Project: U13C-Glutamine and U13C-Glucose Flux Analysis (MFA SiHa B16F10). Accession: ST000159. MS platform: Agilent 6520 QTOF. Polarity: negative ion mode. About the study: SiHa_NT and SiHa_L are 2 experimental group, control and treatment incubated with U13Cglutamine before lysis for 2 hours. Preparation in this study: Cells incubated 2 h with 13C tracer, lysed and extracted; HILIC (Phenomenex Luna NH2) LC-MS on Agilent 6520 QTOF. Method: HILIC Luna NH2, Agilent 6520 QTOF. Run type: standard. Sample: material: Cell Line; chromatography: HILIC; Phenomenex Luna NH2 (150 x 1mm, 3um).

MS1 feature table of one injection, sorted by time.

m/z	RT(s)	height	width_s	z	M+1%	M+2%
448.260	1603	9.4e2	8	-	-	-
514.951	1603	8.6e2	7	-	-	-
255.233	1604	1.0e3	38	-	-	-
374.861	1604	7.9e2	14	-	-	-
265.002	1604	7.7e2	6	-	-	-
443.871	1604	7.4e2	24	-	-	-
491.299	1604	7.3e2	14	-	-	-
786.753	1604	7.2e2	11	-	-	-
276.928	1605	1.2e3	45	-	-	-
273.887	1605	1.1e3	13	-	-	-
314.883	1605	1.1e3	10	-	-	-
332.882	1605	1.0e3	10	-	-	-
198.954	1605	7.7e2	33	-	-	-
475.301	1606	1.4e3	7	-	-	-
146.030	1606	1.1e3	12	-	-	-
306.078	1607	1.6e3	19	-	-	-
434.972	1607	1.5e3	119	-	-	-
491.801	1607	1.5e3	44	-	-	-
317.893	1607	1.2e3	14	-	-	-
514.945	1607	1.1e3	15	-	-	-
690.764	1607	8.8e2	19	-	-	-
628.744	1607	8.0e2	28	-	-	-
319.891	1608	1.2e3	13	-	-	-
475.035	1608	9.3e2	6	-	-	-
210.924	1609	1.2e3	17	-	-	-
592.322	1609	1.1e3	8	-	-	-
460.282	1610	8.6e2	13	-	-	-
304.171	1610	8.6e2	14	-	-	-
273.884	1610	8.4e2	7	-	-	-
235.925	1610	7.8e2	13	-	-	-
313.904	1610	7.6e2	6	-	-	-
501.283	1610	7.6e2	7	-	-	-
492.802	1611	1.4e3	136	-	-	-
502.308	1611	9.2e2	15	-	-	-
549.292	1611	7.6e2	8	-	-	-
503.290	1611	7.5e2	5	-	-	-
393.154	1612	1.5e3	44	-	-	-
982.999	1612	1.5e3	22	-	-	-
574.310	1612	1.1e3	30	-	-	-
446.264	1612	9.3e2	14	-	-	-
631.340	1612	8.5e2	11	-	-	-
597.356	1612	7.4e2	8	-	-	-
195.033	1613	1.5e3	29	-	-	-
508.815	1613	8.6e2	16	-	-	-
264.005	1614	1.3e3	8	-	-	-
626.335	1614	1.0e3	11	-	-	-
217.102	1614	1.0e3	7	-	-	-
417.264	1614	9.1e2	9	-	-	-
377.190	1614	8.9e2	17	-	-	-
511.302	1614	8.4e2	13	-	-	-
320.163	1614	8.2e2	11	-	-	-
684.353	1614	7.8e2	11	-	-	-
729.381	1614	7.2e2	4	-	-	-
210.929	1615	1.1e3	8	-	-	-
345.017	1615	1.0e3	11	-	-	-
474.285	1615	1.0e3	31	-	-	-
695.379	1615	9.8e2	16	-	-	-
687.370	1615	9.3e2	9	-	-	-
642.338	1615	8.7e2	25	-	-	-
791.416	1615	8.4e2	7	-	-	-
647.362	1615	8.2e2	11	-	-	-
478.280	1615	8.1e2	14	-	-	-
655.355	1615	8.1e2	16	-	-	-
539.299	1615	8.0e2	13	-	-	-
466.286	1615	7.5e2	8	-	-	-
677.363	1615	7.2e2	9	-	-	-
523.287	1615	7.2e2	16	-	-	-
618.344	1616	9.1e2	9	-	-	-
665.359	1616	8.2e2	19	-	-	-
494.284	1616	7.4e2	7	-	-	-
784.438	1616	7.2e2	5	-	-	-
651.359	1617	1.2e3	23	1	61	-
390.966	1617	1.2e3	46	-	-	-
476.295	1617	1.2e3	9	-	-	-
462.268	1617	1.1e3	7	-	-	-
675.380	1617	9.6e2	14	-	-	-
628.328	1617	8.4e2	8	-	-	-
409.204	1617	7.8e2	11	-	-	-
677.379	1617	7.3e2	7	-	-	-
623.367	1618	1.4e3	6	-	-	-
261.130	1618	1.3e3	16	-	-	-
168.964	1618	1.2e3	31	-	-	-
671.368	1618	1.0e3	13	-	-	-
741.395	1618	1.0e3	9	-	-	-
445.276	1618	1.0e3	9	-	-	-
537.305	1618	9.4e2	18	-	-	-
614.307	1618	9.4e2	12	-	-	-
509.301	1618	7.9e2	9	-	-	-
641.353	1618	7.4e2	5	-	-	-
448.268	1619	1.6e3	86	-	-	-
318.150	1619	1.5e3	48	-	-	-
402.199	1619	1.3e3	6	-	-	-
487.282	1619	9.2e2	22	-	-	-
313.989	1619	9.1e2	32	-	-	-
644.350	1619	8.4e2	10	-	-	-
606.336	1619	8.2e2	29	-	-	-
516.310	1619	8.1e2	8	-	-	-
587.310	1619	7.9e2	9	-	-	-
875.453	1619	7.3e2	7	-	-	-
575.309	1619	7.3e2	13	-	-	-
150.934	1620	1.4e3	166	-	-	-
709.375	1620	8.1e2	8	-	-	-
594.336	1620	8.0e2	11	-	-	-
361.190	1621	1.7e3	55	-	-	-
347.212	1621	1.3e3	17	-	-	-
656.347	1621	1.1e3	22	-	-	-
391.239	1621	1.1e3	17	-	-	-
619.351	1621	1.0e3	19	-	-	-
334.147	1621	9.7e2	62	-	-	-
703.384	1621	9.0e2	13	-	-	-
761.391	1621	8.5e2	18	-	-	-
627.335	1621	8.3e2	10	-	-	-
737.384	1621	7.9e2	11	-	-	-
697.373	1621	7.8e2	15	-	-	-
551.338	1621	7.8e2	17	-	-	-
325.028	1621	7.6e2	7	-	-	-
689.361	1621	7.6e2	10	-	-	-
785.417	1621	7.3e2	7	-	-	-
753.391	1621	7.2e2	12	-	-	-
564.330	1622	1.1e3	19	-	-	-
593.336	1622	9.9e2	18	-	-	-
631.332	1622	9.8e2	12	-	-	-
409.198	1622	9.0e2	7	-	-	-
755.417	1622	8.5e2	6	-	-	-
661.368	1622	8.4e2	30	1	66	106
695.368	1622	8.1e2	19	-	-	-
639.353	1622	8.1e2	30	-	-	-
610.339	1622	8.0e2	16	-	-	-
684.367	1622	7.8e2	23	-	-	-
520.314	1622	7.8e2	10	-	-	-
592.332	1623	1.5e3	42	-	-	-
418.246	1623	1.4e3	20	-	-	-
715.383	1623	1.4e3	35	-	-	-
420.235	1623	1.3e3	25	-	-	-
446.267	1623	1.2e3	7	-	-	-
623.360	1623	1.1e3	19	-	-	-
717.387	1623	1.0e3	15	-	-	-
683.362	1623	1.0e3	25	-	-	-
457.286	1623	8.7e2	7	-	-	-
120.037	1623	8.6e2	21	-	-	-
497.288	1623	8.3e2	12	-	-	-
517.316	1623	8.2e2	10	-	-	-
711.379	1623	8.1e2	28	-	-	-
799.427	1623	8.1e2	6	-	-	-
729.389	1623	8.1e2	13	1	67	-
672.349	1623	7.8e2	9	-	-	-
565.318	1623	7.8e2	13	-	-	-
601.318	1624	1.0e3	20	-	-	-
193.056	1624	1.0e3	24	-	-	-
817.442	1624	9.3e2	27	-	-	-
605.319	1624	8.4e2	7	-	-	-
743.394	1624	8.2e2	10	-	-	-
505.296	1624	7.9e2	17	-	-	-
490.293	1624	7.7e2	9	-	-	-
875.439	1624	7.5e2	11	-	-	-
116.929	1625	1.7e3	169	-	-	-
494.299	1625	1.2e3	26	-	-	-
713.384	1625	1.1e3	18	-	-	-
671.360	1625	1.0e3	23	-	-	-
610.348	1625	9.7e2	18	-	-	-
495.290	1625	9.5e2	11	-	-	-
466.285	1625	9.3e2	21	-	-	-
611.331	1625	8.5e2	19	-	-	-
658.359	1625	8.2e2	20	-	-	-
515.288	1625	7.8e2	22	-	-	-
762.390	1625	7.7e2	8	-	-	-
519.329	1626	1.5e3	20	-	-	-
423.274	1626	1.4e3	33	-	-	-
233.046	1626	1.4e3	9	-	-	-
476.305	1626	1.3e3	29	-	-	-
657.356	1626	1.2e3	21	-	-	-
608.358	1626	1.1e3	13	-	-	-
621.351	1626	1.0e3	31	-	-	-
509.309	1626	9.8e2	39	-	-	-
600.315	1626	9.4e2	15	-	-	-
636.362	1626	9.2e2	22	-	-	-
649.360	1626	9.1e2	19	-	-	-
716.383	1626	9.1e2	19	-	-	-
499.302	1626	8.5e2	14	-	-	-
744.397	1626	8.3e2	7	-	-	-
467.146	1626	8.1e2	17	-	-	-
539.310	1626	8.0e2	24	-	-	-
195.031	1627	1.5e3	9	-	-	-
345.014	1627	1.2e3	29	-	-	-
669.372	1627	1.2e3	26	-	-	-
656.357	1627	1.1e3	21	-	-	-
503.302	1627	9.6e2	9	-	-	-
575.317	1627	8.9e2	14	-	-	-
819.416	1627	8.9e2	29	-	-	-
196.998	1627	8.8e2	12	-	-	-
801.422	1627	8.1e2	19	-	-	-
709.368	1627	8.1e2	9	-	-	-
877.443	1627	8.0e2	15	-	-	-
821.414	1627	7.7e2	22	-	-	-
676.378	1627	7.5e2	10	-	-	-
392.234	1627	7.5e2	7	-	-	-
775.413	1627	7.2e2	12	-	-	-
701.383	1628	1.4e3	40	-	-	-
171.139	1628	1.4e3	51	-	-	-
659.362	1628	1.4e3	37	-	-	-
